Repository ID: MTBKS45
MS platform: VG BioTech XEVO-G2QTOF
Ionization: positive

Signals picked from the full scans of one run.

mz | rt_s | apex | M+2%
159.973 | 4 | 4.0e2 | -
143.959 | 6 | 3.3e2 | -
159.969 | 7 | 5.1e2 | -
130.966 | 7 | 3.1e2 | -
158.003 | 7 | 2.9e2 | -
130.964 | 9 | 2.8e2 | -
159.965 | 9 | 2.9e2 | -
176.973 | 9 | 3.3e2 | -
159.969 | 9 | 3.6e2 | -
158.001 | 10 | 3.6e2 | -
130.968 | 11 | 3.0e2 | -
113.963 | 12 | 2.8e2 | -
186.957 | 12 | 5.8e2 | -
130.966 | 13 | 3.8e2 | -
128.951 | 13 | 3.4e2 | -
158.004 | 13 | 2.8e2 | -
159.969 | 13 | 5.2e2 | -
186.959 | 14 | 4.8e2 | -
143.958 | 15 | 2.9e2 | -
159.966 | 15 | 3.2e2 | -
143.960 | 16 | 2.8e2 | -
158.002 | 17 | 2.8e2 | -
128.952 | 18 | 3.1e2 | -
176.974 | 18 | 2.8e2 | -
182.985 | 18 | 2.8e2 | -
135.945 | 19 | 2.6e2 | -
158.004 | 20 | 2.8e2 | -
143.958 | 21 | 2.7e2 | -
159.969 | 21 | 4.3e2 | -
182.984 | 22 | 3.2e2 | -
158.004 | 22 | 3.6e2 | -
130.967 | 22 | 2.7e2 | -
186.957 | 23 | 6.0e2 | -
158.003 | 23 | 2.7e2 | -
130.966 | 24 | 3.2e2 | -
130.965 | 27 | 3.8e2 | -
143.958 | 27 | 3.1e2 | -
130.008 | 28 | 2.8e2 | -
117.934 | 28 | 2.9e2 | -
186.960 | 28 | 4.1e2 | -
143.960 | 28 | 2.9e2 | -
113.963 | 29 | 3.1e2 | -
130.966 | 29 | 3.4e2 | -
186.958 | 32 | 5.8e2 | -
159.970 | 32 | 3.8e2 | -
159.966 | 33 | 4.6e2 | -
135.946 | 33 | 3.4e2 | -
163.941 | 34 | 3.9e2 | -
130.966 | 34 | 4.0e2 | -
158.006 | 34 | 3.6e2 | -
143.956 | 36 | 3.6e2 | -
186.954 | 37 | 6.2e2 | -
113.965 | 37 | 2.9e2 | -
159.969 | 37 | 4.1e2 | -
143.961 | 37 | 3.2e2 | -
158.001 | 38 | 3.5e2 | -
128.950 | 38 | 3.3e2 | -
159.967 | 40 | 3.5e2 | -
186.953 | 41 | 3.0e2 | -
187.055 | 42 | 2.8e2 | -
216.952 | 42 | 5.5e2 | -
146.028 | 42 | 4.5e2 | -
129.139 | 43 | 6.2e2 | -
313.922 | 43 | 3.1e2 | -
134.995 | 43 | 2.7e2 | -
241.996 | 43 | 6.5e2 | -
146.032 | 43 | 3.6e2 | -
115.987 | 43 | 2.7e2 | -
226.988 | 43 | 5.0e2 | -
102.033 | 43 | 3.7e2 | -
654.865 | 43 | 3.0e2 | -
255.944 | 43 | 2.8e2 | -
655.852 | 43 | 2.8e2 | -
243.000 | 43 | 3.5e2 | -
638.868 | 43 | 2.9e2 | -
314.914 | 43 | 4.4e2 | -
413.870 | 43 | 4.2e2 | -
524.898 | 43 | 4.0e2 | -
413.919 | 43 | 3.4e2 | -
151.949 | 43 | 3.3e2 | -
410.919 | 44 | 5.7e2 | -
269.950 | 44 | 4.4e2 | -
556.858 | 44 | 6.6e2 | -
654.857 | 44 | 4.1e2 | -
313.917 | 44 | 3.9e2 | -
385.919 | 44 | 3.5e2 | -
640.877 | 44 | 6.5e2 | -
427.903 | 44 | 4.4e2 | -
217.951 | 44 | 4.1e2 | -
270.947 | 44 | 4.1e2 | -
411.924 | 44 | 4.0e2 | -
400.899 | 44 | 3.4e2 | -
656.862 | 44 | 3.3e2 | -
427.898 | 44 | 4.9e2 | -
428.897 | 44 | 4.7e2 | -
243.996 | 44 | 4.1e2 | -
185.961 | 44 | 2.8e2 | -
542.881 | 44 | 5.0e2 | -
641.877 | 44 | 4.4e2 | -
263.936 | 44 | 4.3e2 | -
132.133 | 44 | 3.9e2 | -
218.948 | 44 | 3.2e2 | -
540.875 | 44 | 4.3e2 | -
149.953 | 44 | 6.1e2 | -
410.923 | 44 | 5.5e2 | -
558.856 | 44 | 3.2e2 | -
638.883 | 44 | 5.2e2 | -
240.914 | 44 | 2.9e2 | -
314.921 | 44 | 5.1e2 | -
639.891 | 44 | 4.9e2 | -
541.877 | 45 | 3.6e2 | -
543.878 | 45 | 3.3e2 | -
413.874 | 45 | 2.9e2 | -
284.927 | 45 | 2.9e2 | -
412.921 | 45 | 5.7e2 | -
655.858 | 45 | 3.1e2 | -
556.865 | 45 | 2.8e2 | -
218.984 | 45 | 5.3e2 | -
640.889 | 45 | 4.0e2 | -
105.002 | 45 | 3.8e2 | -
399.907 | 45 | 3.6e2 | -
639.874 | 45 | 2.8e2 | -
328.901 | 45 | 4.7e2 | -
263.932 | 45 | 4.1e2 | -
638.871 | 45 | 2.8e2 | -
269.954 | 45 | 2.9e2 | -
105.004 | 45 | 3.9e2 | -
269.946 | 45 | 3.1e2 | -
411.921 | 45 | 3.7e2 | -
218.946 | 45 | 3.1e2 | -
442.874 | 46 | 4.2e2 | -
115.105 | 46 | 3.3e2 | -
226.989 | 46 | 2.9e2 | -
369.167 | 46 | 3.0e2 | -
115.086 | 46 | 5.7e2 | -
147.112 | 46 | 5.7e2 | -
285.025 | 46 | 2.7e2 | -
201.072 | 46 | 4.3e2 | -
350.885 | 47 | 4.9e2 | -
352.885 | 47 | 3.0e2 | -
518.804 | 47 | 4.3e2 | -
450.829 | 47 | 3.7e2 | -
338.841 | 47 | 2.9e2 | -
324.861 | 47 | 4.3e2 | -
450.821 | 47 | 4.0e2 | -
322.993 | 47 | 2.7e2 | -
602.773 | 47 | 2.7e2 | -
740.670 | 47 | 3.3e2 | -
223.026 | 47 | 5.5e2 | -
504.766 | 47 | 5.1e2 | -
572.749 | 47 | 5.7e2 | -
211.008 | 47 | 4.2e2 | -
322.988 | 47 | 3.0e2 | -
323.867 | 47 | 2.6e2 | -
156.077 | 48 | 2.7e2 | -
574.758 | 48 | 2.7e2 | -
338.842 | 48 | 5.0e2 | -
656.710 | 48 | 4.9e2 | 70
490.790 | 48 | 5.3e2 | -
1046.517 | 48 | 3.6e2 | -
546.853 | 48 | 2.8e2 | -
908.594 | 48 | 2.7e2 | -
740.678 | 48 | 4.6e2 | -
418.944 | 48 | 3.7e2 | -
796.626 | 48 | 3.7e2 | -
824.636 | 48 | 3.7e2 | -
164.073 | 48 | 2.7e2 | -
442.794 | 48 | 4.1e2 | -
1216.419 | 48 | 3.9e2 | -
630.813 | 48 | 3.8e2 | -
543.742 | 48 | 3.5e2 | -
1089.462 | 48 | 3.3e2 | -
1130.450 | 48 | 3.0e2 | -
292.973 | 48 | 6.1e2 | -
274.874 | 48 | 3.6e2 | -
921.561 | 48 | 3.1e2 | -
390.948 | 49 | 5.4e2 | -
123.928 | 49 | 2.7e2 | -
223.024 | 49 | 6.6e2 | -
1132.454 | 49 | 4.7e2 | -
526.754 | 49 | 4.5e2 | -
274.878 | 49 | 4.3e2 | -
376.804 | 49 | 4.5e2 | -
963.542 | 49 | 4.3e2 | -
1130.472 | 49 | 4.0e2 | -
1005.520 | 49 | 3.8e2 | -
1173.438 | 49 | 3.6e2 | -
1131.451 | 49 | 2.8e2 | -
336.846 | 49 | 5.0e2 | -
292.970 | 49 | 4.3e2 | -
1049.490 | 49 | 2.8e2 | 57
798.621 | 49 | 3.6e2 | -
545.732 | 49 | 3.5e2 | -
544.849 | 49 | 3.1e2 | -
632.641 | 49 | 6.4e2 | -
672.835 | 49 | 5.1e2 | -
459.774 | 49 | 4.6e2 | -
210.885 | 49 | 4.1e2 | -
231.989 | 49 | 5.7e2 | -
210.882 | 49 | 5.0e2 | -
